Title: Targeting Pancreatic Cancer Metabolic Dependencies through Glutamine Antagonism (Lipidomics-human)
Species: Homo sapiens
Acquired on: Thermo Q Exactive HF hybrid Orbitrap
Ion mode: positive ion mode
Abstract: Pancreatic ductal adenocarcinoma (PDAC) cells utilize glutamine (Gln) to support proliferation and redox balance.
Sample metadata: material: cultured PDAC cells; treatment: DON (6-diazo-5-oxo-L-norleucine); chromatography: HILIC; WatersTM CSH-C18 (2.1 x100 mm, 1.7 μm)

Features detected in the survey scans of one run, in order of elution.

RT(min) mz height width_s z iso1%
21.49 212.151 3.3e4 40 - -
21.49 124.041 2.4e4 31 - -
21.65 103.956 4.8e4 182 - -
21.79 74.109 2.6e4 37 - -
21.88 121.498 2.4e4 10 - -
21.95 121.498 2.5e4 18 - -
22.00 121.454 2.5e4 19 - -
22.04 163.133 2.7e4 610 - -
22.18 279.093 4.6e4 301 - -
22.18 74.086 2.7e4 48 - -
22.20 110.060 3.9e4 433 - -
22.20 162.009 3.5e4 243 - -
22.23 121.455 2.4e4 8 - -
22.30 125.954 6.8e4 745 - -
22.32 82.015 2.6e4 596 - -
22.32 121.500 2.5e4 10 - -
22.34 121.456 2.4e4 11 - -
22.50 170.926 1.4e5 252 - -
22.59 281.921 2.4e4 142 - -
22.64 121.498 2.6e4 22 - -
22.66 263.910 3.9e4 487 - -
22.71 121.454 2.5e4 15 - -
22.76 121.498 2.5e4 11 - -
22.81 121.455 2.5e4 21 - -
22.87 212.150 3.2e4 20 - -
22.87 224.915 2.5e4 75 - -
22.92 121.499 2.4e4 7 - -
23.06 198.001 3.5e4 181 - -
23.06 296.852 2.5e4 179 - -
23.06 121.456 2.5e4 15 - -
23.13 123.955 1.2e5 731 - -
23.13 233.915 5.6e4 310 - -
23.13 212.151 3.2e4 28 - -
23.15 121.500 2.5e4 11 - -
23.22 121.498 2.4e4 8 - -
23.25 236.897 2.0e5 284 - -
23.25 116.002 1.3e5 573 - -
23.38 212.040 3.3e4 40 - -
23.43 121.499 2.5e4 8 - -
23.52 197.017 2.7e4 178 - -
23.64 212.041 3.0e4 32 - -
23.66 302.869 7.6e4 99 - -
23.66 121.452 2.6e4 11 - -
23.75 235.913 4.7e4 317 - -
23.80 179.035 2.7e4 64 - -
23.80 121.496 2.4e4 14 - -
23.84 121.453 2.4e4 11 - -
23.87 368.840 3.9e4 60 - -
23.87 342.861 3.2e4 61 - -
23.91 181.939 2.5e4 31 - -
23.91 121.451 2.4e4 15 - -
24.08 119.040 7.7e4 157 - -
24.08 434.812 3.6e4 56 - -
24.10 265.145 5.4e4 41 - -
24.10 121.495 2.6e4 17 - -
24.12 121.451 2.7e4 17 - -
24.17 120.024 5.9e4 155 - -
24.24 121.495 2.5e4 10 - -
24.29 102.014 2.8e4 166 - -
24.29 121.452 2.6e4 14 - -
24.36 474.804 2.5e4 42 - -
24.36 203.275 2.5e4 44 - -
24.36 116.082 2.4e4 34 - -
24.43 250.051 1.6e5 20 1 6
24.50 121.966 6.6e4 263 - -
24.55 137.984 1.9e5 322 - -
24.62 77.756 4.1e4 19 - -
24.65 123.965 2.4e4 205 - -
24.67 234.981 5.4e4 8 - -
24.67 130.967 4.3e4 48 - -
24.69 77.733 8.2e4 5 - -
24.69 77.755 6.7e4 5 - -
24.69 77.767 5.9e4 7 - -
24.69 77.722 5.8e4 10 - -
24.69 84.964 3.0e4 21 - -
24.71 77.756 1.0e5 7 - -
24.71 296.051 7.6e4 39 - -
24.71 121.496 4.3e4 30 - -
24.71 121.519 3.9e4 16 - -
24.71 105.954 3.0e4 337 - -
24.71 203.171 2.8e4 77 - -
24.71 120.973 2.6e4 16 - -
24.71 226.904 2.5e4 23 - -
24.71 813.774 2.5e4 11 - -
24.71 784.733 2.5e4 13 - -
24.71 184.920 2.4e4 15 - -
24.74 180.964 1.1e5 39 - -
24.74 128.931 3.7e4 8 - -
24.74 121.485 3.5e4 23 - -
24.74 954.683 3.0e4 24 - -
24.74 418.847 2.7e4 25 - -
24.76 443.837 4.4e4 54 - -
24.76 74.109 3.7e4 23 - -
24.76 130.142 2.8e4 26 - -
24.76 687.801 2.7e4 21 - -
24.76 77.750 2.6e4 7 - -
24.76 444.873 2.4e4 18 - -
24.78 234.983 2.1e5 17 - -
24.78 234.854 2.0e5 20 - -
24.78 121.497 1.8e5 6 - -
24.78 77.732 1.4e5 7 - -
24.78 77.755 1.3e5 6 - -
24.78 121.452 1.1e5 9 - -
24.78 121.431 9.3e4 13 - -
24.78 121.451 8.0e4 6 - -
24.78 77.766 7.8e4 11 - -
24.78 77.721 7.5e4 11 - -
24.78 121.519 7.4e4 11 - -
24.78 546.792 7.4e4 25 - -
24.78 186.944 7.2e4 23 - -
24.78 541.819 6.4e4 21 - -
24.78 382.878 6.1e4 18 - -
24.78 870.703 5.2e4 19 - -
24.78 594.801 5.1e4 22 - -
24.78 77.731 4.4e4 13 - -
24.78 656.801 4.0e4 16 - -
24.78 121.483 3.7e4 19 - -
24.78 633.851 3.5e4 11 - -
24.78 488.842 3.2e4 21 - -
24.78 147.984 3.1e4 126 - -
24.78 404.886 2.9e4 22 - -
24.78 93.465 2.8e4 18 - -
24.78 121.507 2.6e4 25 - -
24.78 77.748 2.6e4 24 - -
24.78 77.778 2.5e4 19 - -
24.78 86.954 2.4e4 18 - -
24.78 121.542 2.4e4 21 - -
24.81 274.829 1.5e5 20 - -
24.81 676.810 1.5e5 15 - -
24.81 77.733 1.5e5 19 - -
24.81 121.475 1.2e5 17 - -
24.81 128.606 1.1e5 23 - -
24.81 129.302 8.4e4 17 - -
24.81 581.837 6.1e4 20 - -
24.81 711.756 5.9e4 23 - -
24.81 804.756 5.9e4 7 - -
24.81 290.884 5.7e4 24 - -
24.81 571.849 5.3e4 10 - -
24.81 164.930 5.2e4 18 - -
24.81 477.845 5.0e4 11 - -
24.81 760.793 4.8e4 16 - -
24.81 77.711 4.6e4 11 - -
24.81 378.879 4.5e4 20 - -
24.81 742.756 3.9e4 14 - -
24.81 77.735 3.7e4 18 - -
24.81 380.742 3.6e4 19 - -
24.81 864.783 3.4e4 17 - -
24.81 826.738 3.1e4 22 - -
24.81 121.491 2.5e4 21 - -
24.81 352.900 2.5e4 25 - -
24.81 121.481 2.5e4 19 - -
24.81 208.884 2.4e4 20 - -
24.83 636.792 1.7e5 14 - -
24.83 121.453 1.6e5 9 - -
24.83 77.756 1.5e5 9 - -
24.83 413.859 1.2e5 18 - -
24.83 77.722 1.1e5 13 - -
24.83 440.829 1.1e5 24 - -
24.83 77.767 1.1e5 10 - -
24.83 738.810 1.1e5 14 - -
24.83 800.811 1.1e5 14 - -
24.83 485.908 9.7e4 13 - -
24.83 360.877 9.4e4 14 - -
24.83 623.828 8.6e4 12 - -
24.83 822.793 7.8e4 15 - -
24.83 769.811 7.0e4 8 - -
24.83 678.769 6.7e4 7 - -
24.83 497.855 5.5e4 15 - -
24.83 358.918 5.3e4 19 - -
24.83 77.761 5.1e4 13 - -
24.83 319.895 4.8e4 18 - -
24.83 643.837 4.6e4 27 - -
24.83 707.811 4.6e4 15 - -
24.83 84.964 4.4e4 16 - -
24.83 121.410 4.2e4 24 - -
24.83 780.802 4.1e4 13 - -
24.83 261.121 4.0e4 29 - -
24.83 186.912 4.0e4 27 - -
24.83 486.083 4.0e4 25 - -
24.83 634.819 3.7e4 25 - -
24.83 976.664 3.5e4 15 - -
24.83 875.777 3.4e4 17 - -
24.83 718.802 3.4e4 21 - -
24.83 77.750 2.8e4 21 - -
24.83 749.802 2.7e4 19 - -
24.83 463.833 2.7e4 53 - -
24.83 166.098 2.5e4 22 - -
24.83 447.347 2.5e4 6 - -
24.83 302.905 2.5e4 15 - -
24.83 77.737 2.4e4 21 - -
24.86 358.892 2.2e5 19 - -
24.86 526.882 2.1e5 18 - -
24.86 121.498 1.9e5 13 - -
24.86 716.828 1.7e5 16 1 16
24.86 614.810 1.6e5 16 - -
24.86 77.734 1.5e5 14 - -
24.86 121.477 1.4e5 14 - -
24.86 414.849 1.3e5 23 - -
24.86 764.738 1.2e5 18 - -
24.86 698.766 1.2e5 15 - -
24.86 698.792 1.1e5 14 - -
24.86 334.864 1.1e5 23 - -
24.86 248.931 9.4e4 18 - -
24.86 480.821 9.0e4 18 - -
24.86 539.846 8.7e4 9 - -
24.86 121.433 8.6e4 7 - -
24.86 605.791 8.4e4 22 - -
24.86 169.980 7.9e4 16 - -
24.86 128.608 7.9e4 13 - -
24.86 121.521 7.9e4 7 - -
24.86 359.240 7.8e4 67 - -
24.86 625.787 7.7e4 18 - -
24.86 906.775 7.7e4 13 - -
24.86 129.301 7.7e4 22 - -
24.86 782.774 7.1e4 11 - -
24.86 694.847 7.1e4 17 - -
24.86 720.774 6.4e4 19 - -
24.86 413.872 6.3e4 13 - -
24.86 348.878 6.1e4 23 - -
24.86 142.967 6.1e4 22 - -
24.86 454.842 6.0e4 23 - -
24.86 455.863 5.9e4 12 - -
24.86 586.785 5.6e4 20 - -
24.86 572.806 5.6e4 16 - -
24.86 528.855 5.6e4 13 - -
24.86 561.828 5.2e4 16 - -
24.86 398.885 5.1e4 20 - -
24.86 526.831 5.1e4 18 - -
24.86 217.104 5.0e4 33 - -
24.86 778.829 5.0e4 13 - -
24.86 583.809 4.8e4 12 - -
24.86 485.732 4.4e4 25 - -
24.86 817.719 4.2e4 15 - -
24.86 674.838 4.1e4 13 - -
24.86 204.220 3.6e4 36 - -
24.86 125.071 3.4e4 20 - -
24.86 121.564 3.1e4 20 - -
24.86 226.936 3.1e4 33 - -
24.86 93.466 3.0e4 6 - -
24.86 77.779 2.8e4 12 - -
24.86 77.721 2.6e4 9 - -
24.86 210.943 2.6e4 11 - -
24.86 173.078 2.6e4 34 - -
24.88 234.981 2.0e5 9 - -
24.88 393.863 1.6e5 12 - -
24.88 242.914 1.6e5 29 - -
24.88 274.991 1.5e5 9 - -
24.88 435.855 1.2e5 14 - -
24.88 466.841 1.1e5 16 - -
24.88 168.985 1.1e5 14 - -
24.88 77.723 9.2e4 12 - -
24.88 252.025 9.2e4 36 - -
24.88 77.768 8.8e4 7 - -
24.88 499.827 7.8e4 20 - -
24.88 610.865 7.5e4 14 - -
24.88 884.793 7.2e4 18 - -
24.88 128.634 6.9e4 21 - -
24.88 340.995 6.8e4 15 - -
24.88 519.837 6.6e4 18 - -
24.88 696.819 6.5e4 14 - -
24.88 129.275 5.7e4 15 - -
24.88 612.837 5.6e4 23 - -
24.88 77.745 5.1e4 24 - -
24.88 559.856 4.3e4 18 - -
24.88 204.913 4.2e4 25 - -
24.88 486.091 4.0e4 8 - -
24.88 895.783 3.9e4 13 - -
24.88 130.142 3.8e4 17 - -
24.88 731.752 3.8e4 20 - -
24.88 352.875 3.2e4 28 - -
24.88 214.028 3.0e4 25 - -
24.88 121.494 3.0e4 13 - -
24.88 208.884 2.9e4 14 - -
24.88 77.699 2.9e4 20 - -
24.88 356.855 2.9e4 21 - -
24.88 990.756 2.6e4 18 - -
24.88 667.792 2.5e4 24 - -
24.88 234.065 2.4e4 11 - -
24.90 654.828 2.2e5 19 - -
24.90 121.454 1.9e5 18 - -
24.90 274.993 1.6e5 18 - -
24.90 203.956 1.1e5 44 - -
24.90 77.722 1.0e5 8 - -
24.90 466.855 7.8e4 16 - -
24.90 286.928 7.2e4 23 - -
24.90 842.804 6.5e4 7 - -
24.90 833.783 5.9e4 13 - -
24.90 519.824 5.8e4 13 - -
24.90 261.131 5.6e4 9 - -
24.90 968.775 5.4e4 17 - -
24.90 727.819 5.4e4 15 - -
24.90 665.820 4.6e4 19 - -
24.90 102.975 4.6e4 15 - -
24.90 652.757 4.5e4 14 - -
24.90 371.882 4.4e4 16 - -
24.90 811.802 4.2e4 21 - -
24.90 121.487 4.2e4 16 - -
24.90 77.744 4.1e4 21 - -
24.90 77.710 3.7e4 23 - -
24.90 590.855 3.7e4 11 - -
24.90 844.774 3.4e4 19 - -
24.90 121.508 3.3e4 21 - -
24.90 135.102 3.2e4 37 - -
24.90 77.750 3.2e4 12 - -
24.90 77.759 3.1e4 16 - -
24.90 645.810 3.1e4 16 - -
24.90 206.943 3.0e4 33 - -
24.93 77.768 9.0e4 6 - -
24.93 256.059 6.8e4 40 - -
24.93 121.434 6.2e4 10 - -
24.93 235.080 4.8e4 40 - -
24.93 550.837 4.7e4 18 - -
24.93 121.501 4.6e4 20 - -
24.93 292.908 3.9e4 24 - -
24.93 120.973 3.0e4 16 - -
24.93 209.942 2.8e4 23 - -
24.93 127.123 2.7e4 15 - -
24.93 390.855 2.5e4 20 - -
24.95 234.852 2.0e5 14 - -
24.95 274.827 1.5e5 17 - -
24.95 121.498 1.4e5 12 - -
24.95 77.756 1.3e5 9 - -
24.95 601.846 7.1e4 18 - -
24.95 685.829 5.4e4 24 - -
24.95 603.818 4.1e4 25 - -
24.95 517.864 3.7e4 12 - -
24.95 121.510 3.3e4 21 - -
24.95 121.410 3.1e4 9 - -
24.95 136.021 2.4e4 14 - -
24.97 121.455 1.7e5 15 - -
24.97 77.734 8.7e4 5 - -
24.97 77.757 7.5e4 5 - -
24.97 121.521 6.6e4 5 - -
24.97 168.986 6.6e4 11 - -
24.97 121.489 4.3e4 18 - -
24.97 236.073 3.4e4 34 - -
24.97 121.458 2.8e4 21 - -
24.97 77.737 2.5e4 28 - -
24.97 358.879 2.5e4 14 - -
24.99 121.500 1.2e5 12 - -
24.99 77.757 1.1e5 12 - -
24.99 121.478 9.8e4 4 - -
24.99 121.456 8.1e4 14 - -
24.99 103.956 7.3e4 94 - -
24.99 121.433 6.6e4 11 - -
24.99 202.180 3.6e4 517 - -
24.99 74.086 3.4e4 34 - -
24.99 77.765 3.2e4 36 - -
24.99 410.852 3.2e4 14 - -
24.99 162.953 2.9e4 27 - -
25.01 164.921 4.4e4 33 - -
25.03 121.475 6.6e4 6 - -
25.05 484.895 2.8e4 30 - -
25.07 74.109 2.8e4 14 - -
25.09 121.476 5.5e4 6 - -
25.09 77.724 2.7e4 23 - -
25.11 166.975 2.3e5 42 - -
25.13 140.972 1.4e5 47 - -
25.15 137.984 2.1e5 29 - -
25.29 228.007 3.0e4 30 - -
25.43 290.884 9.6e4 14 - -
25.43 390.831 3.5e4 13 - -
25.43 396.848 2.8e4 17 - -
25.43 121.452 2.6e4 13 - -
25.43 302.869 2.6e4 14 - -
25.45 250.892 1.4e5 13 - -
25.45 356.855 3.9e4 15 - -
25.45 236.897 3.0e4 15 - -
25.47 324.859 4.5e4 11 - -
25.47 252.049 3.0e4 20 - -
25.47 382.316 2.4e4 21 - -
25.50 218.896 1.7e5 13 - -
25.50 284.867 8.3e4 13 - -
25.50 184.920 6.0e4 14 - -
25.50 146.926 5.6e4 19 - -
25.50 372.830 2.6e4 10 - -
25.50 406.805 2.5e4 10 - -
25.52 266.866 7.7e4 14 - -
25.52 306.858 5.1e4 11 - -
25.52 340.833 2.9e4 13 - -
25.52 121.453 2.5e4 12 - -
25.59 200.894 6.4e4 16 - -
25.59 300.841 5.7e4 14 - -
25.61 322.832 4.9e4 13 - -
25.61 404.777 2.5e4 10 - -
25.64 282.839 1.4e5 13 - -
25.64 338.806 5.5e4 16 - -
25.64 372.781 2.5e4 14 - -
25.64 438.753 2.4e4 12 - -
25.69 420.751 2.9e4 35 - -
25.69 121.497 2.7e4 21 - -
25.69 121.454 2.6e4 23 - -
25.69 77.755 2.4e4 34 - -
25.74 176.834 3.5e4 13 - -
25.76 252.049 4.5e4 26 - -
25.76 176.919 3.7e4 9 - -
25.76 94.947 3.3e4 9 - -
25.76 168.898 2.6e4 35 - -
25.78 216.868 1.1e5 34 - -
25.78 300.811 5.5e4 32 - -
